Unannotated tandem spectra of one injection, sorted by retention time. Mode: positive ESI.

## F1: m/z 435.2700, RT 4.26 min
m/z & Intensität \\
403.487 & 9999 \\
323.089 & 6887 \\
361.361 & 6459 \\
372.337 & 6163 \\
375.363 & 5027 \\
377.327 & 4285 \\
325.317 & 3932 \\
271.340 & 3928 \\
390.403 & 3717 \\
404.375 & 3642 \\
329.385 & 3595 \\
426.992 & 3347 \\
389.482 & 3245 \\
301.351 & 2981 \\
387.450 & 2847 \\
321.224 & 2724 \\
419.380 & 2467 \\
240.171 & 2279 \\

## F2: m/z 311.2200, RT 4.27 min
m/z & Intensität \\
241.140 & 9999 \\
195.099 & 7948 \\
151.073 & 6537 \\
165.088 & 6493 \\
311.217 & 5253 \\
197.114 & 2497 \\
140.143 & 1850 \\
209.114 & 1583 \\
251.161 & 1166 \\
233.151 & 796 \\
253.141 & 543 \\
211.130 & 442 \\
237.110 & 412 \\
265.177 & 355 \\
279.192 & 320 \\
239.161 & 316 \\

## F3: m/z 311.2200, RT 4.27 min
m/z & Intensität \\
241.270 & 9999 \\
241.884 & 1606 \\
195.096 & 1002 \\
140.186 & 1000 \\
251.274 & 662 \\
253.306 & 644 \\
165.197 & 331 \\

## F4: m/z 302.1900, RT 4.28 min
m/z & Intensität \\
239.175 & 9999 \\
285.265 & 7548 \\
99.107 & 2076 \\
179.202 & 1969 \\
284.241 & 1600 \\
227.280 & 1277 \\
267.224 & 1108 \\
185.230 & 1096 \\
256.266 & 1006 \\
161.178 & 850 \\
121.128 & 759 \\
102.876 & 546 \\
183.164 & 402 \\
294.099 & 394 \\
200.218 & 341 \\
237.993 & 310 \\
174.160 & 305 \\

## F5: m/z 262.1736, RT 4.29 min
m/z & Intensität \\
217.118 & 9999 \\
98.060 & 5244 \\
138.091 & 3774 \\
156.102 & 1407 \\
172.097 & 1145 \\
155.107 & 653 \\
111.068 & 634 \\
113.083 & 578 \\
153.114 & 576 \\
187.119 & 474 \\
140.143 & 409 \\
96.081 & 315 \\

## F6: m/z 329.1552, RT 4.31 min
m/z & Intensität \\
255.220 & 9999 \\
183.095 & 3718 \\
137.147 & 3557 \\
197.126 & 2383 \\
123.094 & 991 \\
311.302 & 650 \\
271.281 & 640 \\
312.358 & 638 \\
237.233 & 553 \\
256.290 & 303 \\

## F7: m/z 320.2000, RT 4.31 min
m/z & Intensität \\
303.258 & 9999 \\
302.268 & 9208 \\
275.239 & 4221 \\
285.275 & 4187 \\
113.140 & 2441 \\
257.260 & 2026 \\
227.184 & 1687 \\
169.158 & 1527 \\
139.117 & 982 \\
203.194 & 978 \\
245.158 & 965 \\
167.083 & 933 \\
157.056 & 920 \\
181.159 & 609 \\
288.356 & 533 \\
234.250 & 475 \\
235.274 & 471 \\
137.177 & 457 \\

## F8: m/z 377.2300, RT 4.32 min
m/z & Intensität \\
251.161 & 9999 \\
108.909 & 4657 \\

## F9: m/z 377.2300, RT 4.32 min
m/z & Intensität \\
359.337 & 9999 \\
332.342 & 3364 \\
369.388 & 2977 \\
239.278 & 2975 \\
360.301 & 2780 \\
333.362 & 2423 \\
314.359 & 2365 \\
276.324 & 2215 \\
368.183 & 2122 \\
319.312 & 1871 \\
342.395 & 1635 \\
196.188 & 1514 \\
177.204 & 1422 \\
287.168 & 1230 \\
354.894 & 1229 \\
242.133 & 1123 \\
345.396 & 1080 \\
157.015 & 1033 \\

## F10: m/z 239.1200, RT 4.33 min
m/z & Intensität \\
163.105 & 9999 \\
221.236 & 2636 \\
209.202 & 2021 \\
181.177 & 589 \\
207.203 & 371 \\
179.200 & 349 \\

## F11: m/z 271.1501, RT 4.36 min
m/z & Intensität \\
163.072 & 9999 \\
195.098 & 9696 \\
165.088 & 1625 \\
271.150 & 996 \\
241.140 & 378 \\

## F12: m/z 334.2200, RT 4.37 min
m/z & Intensität \\
271.259 & 9999 \\
316.380 & 3337 \\
317.347 & 2612 \\
97.116 & 1715 \\
169.185 & 1599 \\
289.347 & 1579 \\
123.100 & 1431 \\
299.373 & 1252 \\
101.097 & 1246 \\
113.007 & 1141 \\
186.946 & 828 \\
99.087 & 802 \\
115.134 & 752 \\
139.166 & 732 \\
171.132 & 696 \\
272.223 & 667 \\
125.111 & 660 \\
253.285 & 643 \\

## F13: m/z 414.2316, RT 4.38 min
m/z & Intensität \\
397.322 & 9999 \\
309.223 & 1824 \\
221.178 & 1548 \\
133.080 & 1318 \\
265.250 & 874 \\
177.127 & 790 \\
353.344 & 322 \\

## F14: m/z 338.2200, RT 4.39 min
m/z & Intensität \\
321.384 & 9999 \\
320.344 & 9496 \\
123.137 & 4301 \\
115.116 & 3376 \\
289.344 & 1793 \\
254.242 & 1509 \\
280.246 & 1268 \\
302.361 & 1148 \\
319.143 & 1021 \\
245.195 & 941 \\
296.232 & 940 \\
145.005 & 877 \\
310.367 & 858 \\
182.063 & 854 \\
306.327 & 853 \\
249.314 & 828 \\
291.335 & 751 \\
103.129 & 675 \\

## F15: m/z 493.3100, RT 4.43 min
m/z & Intensität \\
475.508 & 9999 \\
461.457 & 9057 \\
187.194 & 6933 \\
417.436 & 5488 \\
419.446 & 4909 \\
435.487 & 4421 \\
481.929 & 3083 \\
448.397 & 2842 \\
485.132 & 2088 \\
213.190 & 2052 \\
255.280 & 1691 \\
365.329 & 1595 \\
433.346 & 1542 \\
271.305 & 1479 \\
476.474 & 1478 \\
451.850 & 1466 \\
387.361 & 1433 \\
459.433 & 1317 \\

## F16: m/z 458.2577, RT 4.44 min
m/z & Intensität \\
441.397 & 9999 \\
353.347 & 2165 \\
265.274 & 1581 \\
177.196 & 1499 \\
133.079 & 1413 \\
221.161 & 1390 \\
309.288 & 1265 \\
397.373 & 848 \\
440.717 & 674 \\

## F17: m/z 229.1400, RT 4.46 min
m/z & Intensität \\
211.219 & 9999 \\
169.152 & 3593 \\
212.155 & 2925 \\
201.246 & 2060 \\
156.177 & 1909 \\
171.203 & 1415 \\
197.192 & 1362 \\
140.186 & 1238 \\
184.212 & 1136 \\
131.133 & 612 \\
199.227 & 484 \\
170.076 & 452 \\
137.165 & 442 \\
121.127 & 420 \\
213.272 & 366 \\
126.156 & 303 \\

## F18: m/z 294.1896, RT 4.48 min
m/z & Intensität \\
123.160 & 9999 \\
276.316 & 9511 \\
231.009 & 7963 \\
236.179 & 5600 \\
99.077 & 4450 \\
115.050 & 4101 \\
101.126 & 3645 \\
250.019 & 3564 \\
131.142 & 3254 \\
80.988 & 3144 \\
216.263 & 3130 \\
103.106 & 3061 \\
248.823 & 2080 \\
75.086 & 1881 \\
252.265 & 1803 \\
124.121 & 1485 \\
277.307 & 1454 \\
107.127 & 1346 \\

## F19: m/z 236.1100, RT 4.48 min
m/z & Intensität \\
159.085 & 9999 \\
219.156 & 1340 \\
218.112 & 579 \\
173.131 & 502 \\
138.165 & 455 \\

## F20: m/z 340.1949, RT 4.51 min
m/z & Intensität \\
322.327 & 9999 \\
304.296 & 3130 \\
308.370 & 2649 \\
294.367 & 2037 \\
323.275 & 1947 \\
269.080 & 1166 \\
266.176 & 1025 \\
193.173 & 778 \\
325.212 & 703 \\
282.278 & 622 \\
305.346 & 598 \\
290.252 & 590 \\
277.261 & 581 \\
246.280 & 549 \\
113.037 & 536 \\
237.251 & 525 \\
256.261 & 513 \\
312.698 & 449 \\

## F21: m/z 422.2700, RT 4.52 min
m/z & Intensität \\
359.279 & 9999 \\
377.466 & 4194 \\
404.377 & 3872 \\
341.315 & 3745 \\
325.301 & 3247 \\
360.275 & 806 \\
405.449 & 695 \\
169.171 & 676 \\
364.447 & 668 \\
127.128 & 643 \\
358.078 & 582 \\
113.103 & 567 \\
155.125 & 549 \\
387.357 & 533 \\
252.994 & 513 \\
171.163 & 476 \\
157.175 & 471 \\
378.291 & 470 \\

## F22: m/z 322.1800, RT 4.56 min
m/z & Intensität \\
304.291 & 9999 \\
287.341 & 3286 \\
290.302 & 1992 \\
138.152 & 1931 \\
306.356 & 1482 \\
262.296 & 1115 \\
259.217 & 920 \\
285.354 & 831 \\
115.105 & 710 \\
234.238 & 701 \\
169.213 & 699 \\
263.317 & 643 \\
193.901 & 562 \\
225.972 & 553 \\
185.179 & 496 \\
258.209 & 414 \\
129.113 & 375 \\
280.267 & 347 \\

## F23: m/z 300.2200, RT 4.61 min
m/z & Intensität \\
283.333 & 9999 \\
285.251 & 2683 \\
201.025 & 1874 \\
170.120 & 1461 \\
208.201 & 1439 \\
173.945 & 1164 \\
157.197 & 699 \\
255.965 & 680 \\
280.849 & 657 \\
209.238 & 601 \\

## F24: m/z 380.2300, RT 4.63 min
m/z & Intensität \\
362.402 & 9999 \\
335.398 & 4934 \\
317.278 & 4062 \\
348.423 & 3425 \\
345.254 & 3276 \\
97.091 & 3159 \\
299.254 & 3032 \\
123.122 & 2724 \\
101.128 & 2575 \\
306.373 & 2458 \\
187.186 & 1915 \\
243.266 & 1905 \\
113.122 & 1743 \\
331.389 & 1546 \\
203.249 & 1544 \\
141.162 & 1438 \\
99.028 & 1434 \\
322.344 & 1432 \\

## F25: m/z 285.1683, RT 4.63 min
m/z & Intensität \\
253.300 & 9999 \\
267.272 & 8568 \\
197.183 & 1672 \\
239.295 & 1621 \\
211.206 & 1583 \\
254.100 & 1242 \\
268.331 & 1028 \\
240.221 & 809 \\
221.277 & 749 \\
141.126 & 503 \\
226.250 & 451 \\
229.281 & 444 \\
157.164 & 351 \\
209.244 & 333 \\

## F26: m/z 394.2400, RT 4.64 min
m/z & Intensität \\
377.289 & 9999 \\
376.303 & 4077 \\
209.242 & 1549 \\
331.121 & 1124 \\
313.325 & 990 \\
99.046 & 756 \\
113.049 & 713 \\
295.195 & 687 \\
359.161 & 574 \\
125.131 & 566 \\
233.275 & 539 \\
349.309 & 530 \\
123.114 & 481 \\
362.391 & 457 \\
97.053 & 418 \\
121.058 & 360 \\
88.047 & 332 \\
139.152 & 320 \\

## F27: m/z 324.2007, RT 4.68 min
m/z & Intensität \\
306.305 & 9999 \\
305.345 & 4470 \\
292.276 & 3152 \\
307.241 & 2629 \\
271.277 & 1852 \\
279.296 & 1835 \\
282.217 & 1604 \\
152.126 & 1443 \\
255.296 & 1428 \\
252.316 & 1165 \\
278.344 & 1009 \\
309.120 & 927 \\
139.140 & 776 \\
197.188 & 679 \\
144.858 & 652 \\
209.247 & 583 \\
210.211 & 569 \\
247.261 & 529 \\

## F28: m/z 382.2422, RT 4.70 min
m/z & Intensität \\
364.370 & 9999 \\
337.295 & 2391 \\
97.092 & 1599 \\
131.140 & 1568 \\
308.322 & 1456 \\
283.277 & 1385 \\
141.140 & 1067 \\
350.325 & 831 \\
101.127 & 828 \\
309.328 & 635 \\
336.366 & 580 \\
349.309 & 519 \\
115.117 & 503 \\
285.290 & 497 \\
323.340 & 447 \\
347.417 & 428 \\
222.159 & 421 \\
137.112 & 419 \\

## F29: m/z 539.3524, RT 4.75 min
m/z & Intensität \\
463.391 & 9999 \\
215.231 & 7665 \\
445.464 & 6049 \\
522.365 & 3879 \\
481.454 & 3491 \\
181.211 & 2925 \\
123.145 & 2195 \\
521.621 & 1859 \\
506.393 & 1545 \\
427.316 & 1487 \\
409.301 & 1406 \\
444.704 & 1234 \\
157.086 & 1083 \\
411.454 & 691 \\
255.300 & 454 \\
507.441 & 451 \\
137.138 & 435 \\
429.439 & 413 \\

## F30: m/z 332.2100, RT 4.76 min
m/z & Intensität \\
269.296 & 9999 \\
315.300 & 6376 \\
287.252 & 3706 \\
314.337 & 1722 \\
229.181 & 1466 \\
211.204 & 1139 \\
123.081 & 696 \\
169.125 & 664 \\
251.219 & 651 \\
287.912 & 577 \\

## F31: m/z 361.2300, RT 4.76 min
m/z & Intensität \\
316.388 & 9999 \\
298.329 & 5620 \\
343.423 & 3833 \\
287.220 & 2153 \\
297.288 & 1626 \\
123.035 & 1363 \\
344.313 & 1087 \\
256.075 & 1082 \\
139.145 & 1052 \\
239.997 & 991 \\
311.382 & 927 \\
168.981 & 917 \\
211.270 & 914 \\
269.214 & 897 \\
255.186 & 845 \\
140.174 & 826 \\
317.115 & 794 \\
325.344 & 740 \\

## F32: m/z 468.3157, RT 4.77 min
m/z & Intensität \\
405.299 & 9999 \\
450.388 & 6913 \\
387.350 & 5981 \\
423.365 & 5546 \\
451.367 & 3474 \\
369.361 & 1915 \\
123.091 & 1797 \\
410.446 & 1644 \\
408.373 & 1617 \\
436.418 & 1615 \\
386.678 & 1406 \\
433.523 & 1222 \\
422.439 & 1128 \\
353.374 & 1091 \\
460.044 & 999 \\
155.195 & 972 \\
113.083 & 941 \\
111.152 & 867 \\

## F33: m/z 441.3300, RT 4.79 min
m/z & Intensität \\
341.387 & 9999 \\
258.295 & 3518 \\
140.144 & 2649 \\
381.374 & 2607 \\
302.325 & 2347 \\
423.432 & 1938 \\
380.447 & 1373 \\
309.246 & 1242 \\
367.394 & 1185 \\
383.307 & 554 \\
353.393 & 539 \\
342.209 & 439 \\
424.338 & 375 \\
409.471 & 328 \\
283.295 & 323 \\
251.210 & 303 \\

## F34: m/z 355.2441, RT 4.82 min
m/z & Intensität \\
285.307 & 9999 \\
195.204 & 6166 \\
337.418 & 735 \\
195.869 & 434 \\

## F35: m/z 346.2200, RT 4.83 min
m/z & Intensität \\
283.260 & 9999 \\
328.363 & 3891 \\
329.326 & 3796 \\
183.159 & 1915 \\
272.325 & 1695 \\
265.328 & 1148 \\
283.864 & 825 \\
241.133 & 646 \\
165.182 & 595 \\
113.069 & 594 \\
300.302 & 498 \\
205.244 & 449 \\
207.200 & 437 \\
125.138 & 433 \\
153.076 & 421 \\
286.309 & 421 \\
97.129 & 418 \\
330.004 & 388 \\

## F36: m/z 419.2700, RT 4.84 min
m/z & Intensität \\
401.384 & 9999 \\
345.302 & 6542 \\
374.431 & 6025 \\
356.430 & 5737 \\
389.422 & 5136 \\
271.283 & 4768 \\
338.397 & 4331 \\
387.376 & 4226 \\
287.290 & 3982 \\
255.210 & 2988 \\
275.197 & 2722 \\
385.458 & 2588 \\
197.108 & 2536 \\
361.383 & 2400 \\
211.199 & 2135 \\
373.427 & 1889 \\
181.214 & 1741 \\
402.351 & 1741 \\

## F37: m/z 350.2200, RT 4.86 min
m/z & Intensität \\
287.305 & 9999 \\
332.384 & 9135 \\
333.326 & 3515 \\
123.156 & 1909 \\
305.363 & 1863 \\
113.102 & 1495 \\
269.233 & 1427 \\
115.122 & 1258 \\
167.164 & 907 \\
304.754 & 826 \\
306.266 & 718 \\
139.169 & 677 \\
199.238 & 649 \\
155.148 & 578 \\
195.244 & 494 \\
294.277 & 489 \\
114.078 & 487 \\
228.237 & 482 \\

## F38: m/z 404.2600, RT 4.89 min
m/z & Intensität \\
341.312 & 9999 \\
386.393 & 3225 \\
359.292 & 2859 \\
387.316 & 2180 \\
323.244 & 2121 \\
330.289 & 1745 \\
169.211 & 1153 \\
197.163 & 1135 \\
283.318 & 1125 \\
301.257 & 1092 \\
329.262 & 1010 \\
223.238 & 966 \\
183.127 & 955 \\
307.368 & 926 \\
255.284 & 920 \\
195.172 & 902 \\
155.205 & 870 \\
157.140 & 847 \\

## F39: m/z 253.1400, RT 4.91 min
m/z & Intensität \\
235.225 & 9999 \\
195.134 & 1744 \\
123.096 & 1097 \\
217.191 & 1053 \\
193.113 & 995 \\
207.209 & 778 \\
221.215 & 676 \\
153.130 & 535 \\
196.116 & 525 \\
181.176 & 521 \\
236.278 & 439 \\
139.135 & 437 \\
211.227 & 436 \\
179.228 & 335 \\
177.122 & 334 \\

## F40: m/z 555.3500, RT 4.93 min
m/z & Intensität \\
479.470 & 9999 \\
497.378 & 9130 \\
537.347 & 4956 \\
461.348 & 3891 \\
123.080 & 2483 \\
443.488 & 2156 \\
215.127 & 2079 \\
523.483 & 2007 \\
181.091 & 1848 \\
467.454 & 1767 \\
157.187 & 1568 \\
409.482 & 1543 \\
538.517 & 1505 \\
427.491 & 1440 \\
511.660 & 1413 \\
481.499 & 1343 \\
495.488 & 1302 \\
255.284 & 1115 \\

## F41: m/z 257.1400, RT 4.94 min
m/z & Intensität \\
239.262 & 9999 \\
240.238 & 9276 \\
159.195 & 3886 \\
169.174 & 3357 \\
99.129 & 2507 \\
223.273 & 2190 \\
185.159 & 1778 \\
183.212 & 1451 \\
211.236 & 1171 \\
116.055 & 1083 \\
140.138 & 1002 \\
111.080 & 746 \\
165.199 & 712 \\
157.181 & 676 \\
125.108 & 674 \\
182.216 & 660 \\
193.055 & 654 \\
187.242 & 525 \\

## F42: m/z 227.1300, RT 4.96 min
m/z & Intensität \\
209.186 & 9999 \\
169.147 & 4873 \\
167.163 & 2568 \\
127.095 & 1590 \\
209.887 & 1073 \\
113.091 & 814 \\
181.202 & 801 \\
151.076 & 386 \\
139.119 & 309 \\

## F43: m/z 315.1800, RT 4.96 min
m/z & Intensität \\
163.073 & 9999 \\
239.125 & 4077 \\
177.088 & 1393 \\
207.098 & 1300 \\
209.114 & 1066 \\

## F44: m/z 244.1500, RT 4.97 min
m/z & Intensität \\
227.247 & 9999 \\
144.173 & 3376 \\
167.192 & 3257 \\
199.244 & 1543 \\
209.138 & 1379 \\
123.151 & 592 \\
228.156 & 532 \\
183.196 & 365 \\

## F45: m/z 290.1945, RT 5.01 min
m/z & Intensität \\
259.164 & 9999 \\
123.080 & 5576 \\
273.187 & 3767 \\
179.924 & 3237 \\
258.849 & 3054 \\
112.033 & 3025 \\
189.836 & 2362 \\

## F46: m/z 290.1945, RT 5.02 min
m/z & Intensität \\
273.296 & 9999 \\
274.324 & 3830 \\
255.218 & 2046 \\
246.312 & 1557 \\
127.128 & 1482 \\
216.260 & 1366 \\
215.225 & 1340 \\
175.159 & 1242 \\
259.294 & 1063 \\
163.190 & 822 \\
217.240 & 807 \\
157.204 & 754 \\
173.172 & 706 \\
210.257 & 677 \\
256.085 & 641 \\
185.192 & 611 \\
146.927 & 588 \\
247.211 & 579 \\

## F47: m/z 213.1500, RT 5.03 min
m/z & Intensität \\
195.217 & 9999 \\
185.208 & 9843 \\
167.167 & 3186 \\
155.156 & 1149 \\
168.158 & 1027 \\
139.125 & 1007 \\
196.211 & 954 \\
143.149 & 648 \\
123.139 & 563 \\
127.158 & 410 \\

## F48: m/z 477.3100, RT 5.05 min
m/z & Intensität \\
459.459 & 9999 \\
403.347 & 9555 \\
271.248 & 6655 \\
445.429 & 5668 \\
329.340 & 5141 \\
345.289 & 4379 \\
255.181 & 4221 \\
285.351 & 3957 \\
460.498 & 3691 \\
269.279 & 3459 \\
401.446 & 2763 \\
383.403 & 2610 \\
195.237 & 2568 \\
443.544 & 2381 \\
395.356 & 2331 \\
387.392 & 2202 \\
367.395 & 2033 \\
419.293 & 2015 \\

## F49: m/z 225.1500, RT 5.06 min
m/z & Intensität \\
207.185 & 9999 \\
165.152 & 4731 \\
179.167 & 2206 \\
189.165 & 1678 \\
208.097 & 1315 \\
148.191 & 1112 \\
161.207 & 1081 \\
197.209 & 870 \\
151.154 & 699 \\
135.107 & 655 \\
180.150 & 579 \\
167.184 & 541 \\
193.190 & 514 \\
111.079 & 453 \\
137.125 & 418 \\
166.216 & 353 \\
113.053 & 336 \\

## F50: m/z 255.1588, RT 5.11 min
m/z & Intensität \\
237.260 & 9999 \\
195.180 & 5312 \\
138.147 & 2308 \\
219.252 & 1863 \\
123.110 & 1820 \\
238.111 & 1734 \\
209.187 & 1448 \\
223.184 & 1220 \\
139.005 & 711 \\
166.154 & 629 \\
199.164 & 513 \\
179.203 & 492 \\
239.255 & 389 \\
191.244 & 346 \\
113.095 & 336 \\
201.200 & 335 \\

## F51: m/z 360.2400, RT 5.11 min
m/z & Intensität \\
315.259 & 9999 \\
342.330 & 3134 \\
343.357 & 2152 \\
125.102 & 1860 \\
247.254 & 1446 \\
239.303 & 1412 \\
325.321 & 1244 \\
279.351 & 1142 \\
121.104 & 1058 \\
165.204 & 677 \\
126.982 & 610 \\
223.179 & 519 \\
155.191 & 494 \\
153.194 & 446 \\
183.030 & 431 \\
261.317 & 386 \\
227.244 & 357 \\
267.330 & 345 \\

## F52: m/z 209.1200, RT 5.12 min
m/z & Intensität \\
191.194 & 9999 \\
151.151 & 1732 \\
163.192 & 1545 \\
113.033 & 953 \\
153.202 & 779 \\
133.147 & 771 \\
191.946 & 610 \\
139.175 & 582 \\
177.172 & 464 \\
173.225 & 414 \\

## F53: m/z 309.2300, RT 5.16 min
m/z & Intensität \\
117.091 & 9999 \\
175.133 & 2899 \\
123.080 & 2157 \\
291.158 & 1704 \\
251.124 & 1374 \\
137.096 & 1254 \\
221.114 & 981 \\
113.059 & 884 \\
263.163 & 843 \\
291.195 & 837 \\
233.174 & 725 \\
97.065 & 671 \\
123.042 & 602 \\
121.101 & 579 \\
231.137 & 559 \\
115.075 & 520 \\
249.147 & 513 \\
179.107 & 507 \\

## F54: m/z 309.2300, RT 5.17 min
m/z & Intensität \\
117.153 & 9999 \\
291.352 & 7211 \\
193.214 & 3698 \\
251.198 & 3527 \\
273.293 & 1028 \\
115.146 & 809 \\
252.134 & 653 \\
211.242 & 399 \\
165.193 & 365 \\
99.138 & 318 \\

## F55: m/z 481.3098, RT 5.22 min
m/z & Intensität \\
405.301 & 9999 \\
423.371 & 7392 \\
387.419 & 2824 \\
463.406 & 2273 \\
157.095 & 1187 \\
369.355 & 1152 \\
123.074 & 1150 \\
215.119 & 970 \\
386.697 & 590 \\
141.118 & 559 \\
449.460 & 502 \\
464.244 & 468 \\
400.454 & 447 \\
273.295 & 436 \\
137.182 & 389 \\
418.410 & 383 \\
255.267 & 366 \\
462.545 & 357 \\

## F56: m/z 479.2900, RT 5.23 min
m/z & Intensität \\
461.479 & 9999 \\
421.514 & 7802 \\
403.409 & 5136 \\
416.470 & 3974 \\
443.704 & 2822 \\
447.385 & 1977 \\
419.511 & 1826 \\
382.472 & 1766 \\
434.482 & 1731 \\
433.309 & 1695 \\
405.416 & 1586 \\
462.567 & 1241 \\
391.359 & 1221 \\
435.522 & 1185 \\
169.846 & 1146 \\
365.264 & 1035 \\
113.121 & 1000 \\
448.508 & 946 \\

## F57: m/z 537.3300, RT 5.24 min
m/z & Intensität \\
300.062 & 9999 \\
299.061 & 8261 \\
149.045 & 7519 \\
282.051 & 5761 \\
416.036 & 5483 \\
281.051 & 4013 \\
345.977 & 3366 \\
167.055 & 2705 \\
360.028 & 1954 \\
150.043 & 1760 \\
344.977 & 1743 \\
223.064 & 978 \\
415.037 & 962 \\
221.083 & 955 \\
359.025 & 954 \\
239.097 & 691 \\
123.080 & 631 \\
168.055 & 542 \\

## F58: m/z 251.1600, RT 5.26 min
m/z & Intensität \\
233.191 & 9999 \\
209.137 & 3723 \\
123.116 & 3283 \\
151.116 & 2301 \\
215.155 & 1614 \\
191.181 & 1556 \\
205.206 & 1409 \\
193.211 & 1172 \\
187.172 & 1151 \\
195.168 & 787 \\
175.189 & 777 \\
221.278 & 752 \\
223.255 & 716 \\
113.069 & 604 \\
133.163 & 481 \\
234.187 & 478 \\
177.087 & 454 \\
189.194 & 392 \\

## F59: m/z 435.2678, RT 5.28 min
m/z & Intensität \\
281.283 & 9999 \\
403.394 & 8149 \\
417.433 & 8051 \\
293.344 & 5297 \\
265.274 & 4201 \\
365.428 & 3776 \\
372.373 & 3603 \\
390.421 & 2995 \\
371.364 & 2585 \\
253.315 & 2373 \\
418.415 & 2116 \\
400.420 & 1582 \\
347.419 & 1438 \\
335.395 & 1310 \\
392.653 & 1243 \\
375.273 & 1121 \\
399.457 & 1059 \\
359.386 & 981 \\

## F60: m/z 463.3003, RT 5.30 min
m/z & Intensität \\
445.309 & 9999 \\
431.406 & 8598 \\
446.257 & 7543 \\
401.368 & 5693 \\
400.403 & 5576 \\
405.365 & 5400 \\
369.267 & 4050 \\
418.378 & 3076 \\
376.456 & 2196 \\
399.370 & 2049 \\
389.393 & 1957 \\
123.144 & 1749 \\
305.251 & 1734 \\
403.378 & 1521 \\
433.522 & 1339 \\
181.178 & 1208 \\
335.328 & 1084 \\
447.430 & 1069 \\

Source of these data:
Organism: Homo sapiens
Instrument: LTQ Orbitrap Velos
Sample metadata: method: lipidomics LC-MS/MS positive mode, HSS T3 column, LTQ Orbitrap Velos; material: primary human airway epithelial cells; treatment: mock infection; time: 48 h
Title: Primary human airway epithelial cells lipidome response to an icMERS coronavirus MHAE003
